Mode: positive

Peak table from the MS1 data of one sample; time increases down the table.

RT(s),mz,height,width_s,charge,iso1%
370,100.505,1.8e1,6,-,-
370,117.955,1.3e1,4,-,-
370,223.984,5.1e0,7,-,-
371,1707.669,3.0e0,5,-,-
371,112.522,4.1e0,3,-,-
372,111.981,2.9e1,9,-,-
372,114.070,6.1e0,4,-,-
372,147.957,5.1e0,3,-,-
372,111.020,7.7e1,54,-,-
372,149.954,1.6e1,5,-,-
373,141.965,6.1e1,5,-,-
373,187.951,4.1e0,3,-,-
373,128.954,7.2e1,23,-,-
373,165.988,9.1e0,3,-,-
373,142.976,7.1e0,5,-,-
374,113.964,8.3e1,11,-,-
374,186.964,5.0e1,7,-,-
374,110.018,2.7e1,11,-,-
375,112.963,2.3e1,7,-,-
376,154.994,2.0e1,5,-,-
376,184.992,1.4e1,6,-,-
376,126.963,8.4e0,6,-,-
377,143.977,1.1e1,6,-,-
377,137.987,4.1e0,5,-,-
377,114.975,2.1e1,4,-,-
377,197.157,1.3e1,4,-,-
378,137.966,5.1e0,7,-,-
379,430.132,4.7e1,2,-,-
379,179.147,2.3e1,4,-,-
379,145.942,1.6e1,5,-,-
380,113.965,8.3e1,9,-,-
380,112.522,7.1e0,6,-,-
381,141.960,6.4e1,6,-,-
381,113.024,1.0e1,6,-,-
381,114.073,1.0e1,6,-,-
382,111.520,1.2e1,9,-,-
383,128.955,8.0e1,18,-,-
383,110.018,3.5e1,12,-,-
383,391.292,6.1e0,5,-,-
383,115.967,2.3e1,6,-,-
384,153.981,5.1e0,4,-,-
385,159.966,1.7e1,5,-,-
385,124.957,7.1e0,7,-,-
385,112.017,3.9e1,11,-,-
385,127.975,6.1e0,4,-,-
385,146.975,3.0e0,8,-,-
386,171.999,2.2e1,13,-,-
386,126.967,8.1e0,4,-,-
387,100.512,1.9e1,13,-,-
387,149.957,9.5e0,4,-,-
387,172.970,5.1e0,3,-,-
388,114.972,1.5e1,4,-,-
388,147.057,4.1e0,3,-,-
388,111.017,8.6e1,8,-,-
389,141.960,6.4e1,4,-,-
389,111.981,2.9e1,10,-,-
390,112.515,6.8e0,4,-,-
390,145.939,2.0e1,6,-,-
390,131.973,6.6e0,5,-,-
391,117.929,1.3e1,4,-,-
392,139.988,2.8e1,4,-,-
393,699.168,1.5e1,4,-,-
393,112.959,1.5e1,3,-,-
393,125.975,8.3e0,5,-,-
393,113.012,8.1e0,2,-,-
393,151.965,4.1e0,4,-,-
394,141.960,6.5e1,3,-,-
394,241.888,2.1e1,4,-,-
394,110.023,2.9e1,5,-,-
395,114.971,1.5e1,6,-,-
396,100.512,1.8e1,4,-,-
396,149.038,9.8e0,4,-,-
396,139.028,7.1e0,6,-,-
397,186.962,7.7e1,4,-,-
398,113.013,7.1e0,5,-,-
400,159.960,1.4e1,6,-,-
400,141.964,6.6e1,15,-,-
401,169.976,2.7e1,7,-,-
402,100.506,1.9e1,4,-,-
402,236.938,9.2e0,4,-,-
402,158.016,8.1e0,6,-,-
403,110.017,3.0e1,5,-,-
403,143.953,1.0e1,4,-,-
403,113.018,6.8e0,5,-,-
403,188.964,4.4e0,4,-,-
404,112.018,4.3e1,14,-,-
405,114.076,1.1e1,3,-,-
405,275.887,6.1e0,5,-,-
406,115.964,2.0e1,4,-,-
406,145.946,1.5e1,5,-,-
406,174.974,4.1e0,3,-,-
406,179.067,3.0e0,4,-,-
407,128.953,7.7e1,12,-,-
407,111.983,3.0e1,10,-,-
407,147.975,9.1e0,5,-,-
408,130.969,8.8e1,19,1,11
409,186.961,7.0e1,10,-,-
409,112.961,1.7e1,6,-,-
409,114.080,1.2e1,5,-,-
409,187.961,6.1e0,5,-,-
